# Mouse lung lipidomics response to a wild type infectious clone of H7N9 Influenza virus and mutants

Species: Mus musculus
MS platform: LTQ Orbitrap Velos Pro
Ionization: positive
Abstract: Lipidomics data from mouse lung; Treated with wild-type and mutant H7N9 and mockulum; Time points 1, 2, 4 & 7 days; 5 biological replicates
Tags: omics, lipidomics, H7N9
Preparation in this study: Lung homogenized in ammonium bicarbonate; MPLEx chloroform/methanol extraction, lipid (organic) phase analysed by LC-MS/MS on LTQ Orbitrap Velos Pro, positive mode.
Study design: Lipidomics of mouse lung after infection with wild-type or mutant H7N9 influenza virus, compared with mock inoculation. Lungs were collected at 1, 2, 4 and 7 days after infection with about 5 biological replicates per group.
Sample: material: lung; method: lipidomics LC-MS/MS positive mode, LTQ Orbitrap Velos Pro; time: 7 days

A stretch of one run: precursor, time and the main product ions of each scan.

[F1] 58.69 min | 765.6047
# Vs [over 50%]
183.9877
# S [15 to 50%]
185.9820, 185.0050
# M [4 to 15%]
624.4917
# W [up to 4%]
492.4729, 187.0516

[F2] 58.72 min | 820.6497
# Vs [over 50%]
762.7163, 761.6487, 679.6633
# S [15 to 50%]
802.6914, 777.6481, 760.6670, 184.0294
# M [4 to 15%]
776.6656, 757.8654, 697.7836, 678.7482, 635.6512
# W [up to 4%]
803.9059, 801.7533, 775.9873, 739.8151, 680.6691, 637.7648

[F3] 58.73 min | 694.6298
# Vs [over 50%]
676.4863, 649.5026, 634.5306
# S [15 to 50%]
677.6588, 659.6212, 631.5764, 553.6634, 311.2444, 309.3320, 184.0811
# M [4 to 15%]
658.6297, 648.5959, 633.4728, 621.6552, 595.5056, 570.5721, 551.5979, 436.4063

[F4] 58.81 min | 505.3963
# Vs [over 50%]
487.4148
# S [15 to 50%]
460.3922, 447.3584
# M [4 to 15%]
497.0623, 489.2740, 488.3727, 483.6881, 469.4774, 459.2760, 445.3064, 417.4750, 407.3147, 393.4325, 333.2247, 293.1610, 283.0648, 281.1974, 277.3071

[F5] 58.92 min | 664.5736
# Vs [over 50%]
647.6111, 608.4594
# S [15 to 50%]
629.5571, 343.3008, 342.3066, 341.2843
# M [4 to 15%]
646.7838, 607.5792, 552.3890, 363.2694, 362.2592, 309.2331, 288.2144, 287.2059
# W [up to 4%]
551.3885, 361.2690, 311.3179, 289.1945

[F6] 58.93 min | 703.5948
# Vs [over 50%]
685.6421, 365.2932, 364.2877, 184.0758
# S [15 to 50%]
391.3146, 390.3083, 340.3449, 339.3248
# W [up to 4%]
643.1111, 605.5794, 392.4318, 314.3513

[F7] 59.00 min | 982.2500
# Vs [over 50%]
445.0799, 433.2241, 371.0411, 355.0322
# S [15 to 50%]
963.8872, 431.1852, 429.1796, 340.9673, 281.0337, 266.9258
# M [4 to 15%]
964.8684, 669.4396, 519.0686, 503.1914, 434.2581, 324.9531, 297.1136, 250.8657

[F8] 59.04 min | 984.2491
# Vs [over 50%]
445.1689, 373.2231, 372.1551, 371.1589, 357.1557, 355.0820
# S [15 to 50%]
966.2947, 447.0347, 446.0935, 431.1298, 429.1888, 356.1519, 343.1132, 341.9115, 341.0211, 283.0738, 281.0567, 267.1433

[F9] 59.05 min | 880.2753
# Vs [over 50%]
237.0777
# S [15 to 50%]
239.0742, 238.0781
# M [4 to 15%]
311.0961, 223.0619
# W [up to 4%]
225.0421, 163.0591

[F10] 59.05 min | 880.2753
# Vs [over 50%]
831.3062
# S [15 to 50%]
830.7025
# M [4 to 15%]
239.0570, 238.0191, 237.0620
# W [up to 4%]
831.9495, 609.2078

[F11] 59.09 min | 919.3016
# Vs [over 50%]
901.8585, 861.7975, 837.8156, 586.5020, 576.6438, 575.6189, 561.4423
# S [15 to 50%]
900.9318, 859.7777, 855.9316, 832.6122, 803.6118, 783.8854, 734.9391, 715.8846, 685.5823, 585.4584, 552.8122

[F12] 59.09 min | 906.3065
# Vs [over 50%]
829.2239, 429.1323
# S [15 to 50%]
888.9906, 888.1088, 845.6378, 824.6555, 506.4034, 504.4009, 355.0748, 341.0556
# M [4 to 15%]
869.9437, 860.8878, 847.6613, 846.6248, 761.8813, 547.5542, 505.3402, 478.5352

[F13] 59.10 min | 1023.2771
# Vs [over 50%]
1006.8843, 1005.9513
# S [15 to 50%]
981.0098, 866.9849, 816.5173, 775.5168, 770.1268, 761.6857, 742.6494, 711.5437, 694.4030, 678.6990, 587.4757, 449.2953, 431.2341, 405.2690, 372.2673, 295.3387

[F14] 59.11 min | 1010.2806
# Vs [over 50%]
434.2470, 433.2386
# S [15 to 50%]
992.9983, 991.9518, 445.0186, 435.2544
# M [4 to 15%]
729.5844, 728.4894, 697.6843, 696.5280, 599.7210, 432.3646, 429.1712, 416.1680, 415.3198, 371.1167, 355.1516, 341.1255

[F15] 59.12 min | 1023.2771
# Vs [over 50%]
1006.1725, 1005.1846, 980.9901, 907.7402, 840.9860, 711.5952, 657.2512, 653.6010, 605.6307, 603.0402, 449.2216
# S [15 to 50%]
995.7396, 979.2355, 975.0928, 802.8951, 785.6235, 715.5502, 600.8866

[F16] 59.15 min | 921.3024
# Vs [over 50%]
903.6985, 836.7070, 810.7285
# S [15 to 50%]
902.7711, 890.0336, 885.6149, 863.9221, 862.7928, 839.7289, 833.8848, 819.9283, 781.7745, 675.6957, 659.6097, 645.6934, 551.6018
# M [4 to 15%]
739.0110, 235.1740

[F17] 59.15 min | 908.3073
# Vs [over 50%]
891.0090, 889.9912, 831.3318
# S [15 to 50%]
849.7568, 848.7035, 847.7699, 726.2075, 723.7021, 648.5411, 647.5985, 506.4218, 431.1272, 355.0609, 305.9664, 281.0981, 237.0783
# M [4 to 15%]
803.7659, 667.5255

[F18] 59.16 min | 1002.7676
# Vs [over 50%]
984.8464
# S [15 to 50%]
944.8671, 942.9275, 939.7971, 901.0183, 802.7944, 784.6505, 694.5745, 681.6302, 428.4555
# M [4 to 15%]
985.9949, 970.9379, 928.7247, 893.9772, 840.9805, 641.6284, 581.6127, 367.1710

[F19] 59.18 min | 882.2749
# Vs [over 50%]
239.0744, 237.0779
# S [15 to 50%]
238.0786
# M [4 to 15%]
313.0945, 311.0960, 240.0760, 184.0724, 163.0592
# W [up to 4%]
312.0974, 241.0717, 223.0604

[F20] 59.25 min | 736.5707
# Vs [over 50%]
184.0720
# S [15 to 50%]
185.0757
# M [4 to 15%]
612.5627, 186.0764
# W [up to 4%]
146.9808, 124.9992

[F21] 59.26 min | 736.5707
# Vs [over 50%]
184.0477
# S [15 to 50%]
612.6642, 185.0494
# M [4 to 15%]
186.0514

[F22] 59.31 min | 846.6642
# Vs [over 50%]
184.0722
# S [15 to 50%]
164.0074, 120.9656
# M [4 to 15%]
705.5747, 683.5938, 124.9989
# W [up to 4%]
146.9808, 109.1005, 95.0849

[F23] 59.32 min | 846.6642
# Vs [over 50%]
803.6398, 705.6510, 661.6846
# S [15 to 50%]
787.6599
# M [4 to 15%]
828.7712, 804.6007, 801.8071, 788.7184, 786.6899, 783.8188, 723.6155, 562.2828, 184.0023
# W [up to 4%]
829.7670, 683.7449, 663.5349, 660.6854, 564.2960

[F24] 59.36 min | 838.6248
# Vs [over 50%]
778.6316, 653.6094, 184.0355
# S [15 to 50%]
779.6392
# M [4 to 15%]
780.6332, 777.6273, 756.6274, 654.6066, 652.6348
# W [up to 4%]
820.8113, 791.6232, 655.6536, 651.6774

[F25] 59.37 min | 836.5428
# Vs [over 50%]
777.6005, 776.7231, 651.6252
# M [4 to 15%]
778.4357, 775.8732, 653.6069, 652.6245, 650.9147, 183.9997
# W [up to 4%]
695.7004

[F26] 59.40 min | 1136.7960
# Vs [over 50%]
1118.8822
# S [15 to 50%]
632.7230
# M [4 to 15%]
1119.8118, 1077.0297, 974.9301, 956.7332, 812.8226, 794.7845, 650.6304
# W [up to 4%]
973.9739, 957.5250, 871.8223, 811.9366, 633.6124, 614.7795, 575.6589

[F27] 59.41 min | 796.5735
# Vs [over 50%]
655.6182
# S [15 to 50%]
737.5972, 736.6498
# M [4 to 15%]
656.2615, 184.0233
# W [up to 4%]
616.6935

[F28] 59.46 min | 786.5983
# Vs [over 50%]
726.5607, 184.0111
# S [15 to 50%]
727.5580
# M [4 to 15%]
768.7028, 725.5760, 645.5752, 603.5376, 602.5958, 601.6851
# W [up to 4%]
767.6855, 184.9917

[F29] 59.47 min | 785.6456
# Vs [over 50%]
726.5820, 725.6061
# S [15 to 50%]
183.9729
# M [4 to 15%]
767.7023, 602.5616, 601.5868
# W [up to 4%]
644.7438

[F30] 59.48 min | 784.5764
# Vs [over 50%]
725.5675
# S [15 to 50%]
601.6051
# M [4 to 15%]
726.2839, 724.8308, 643.6678
# W [up to 4%]
642.7120, 184.0179
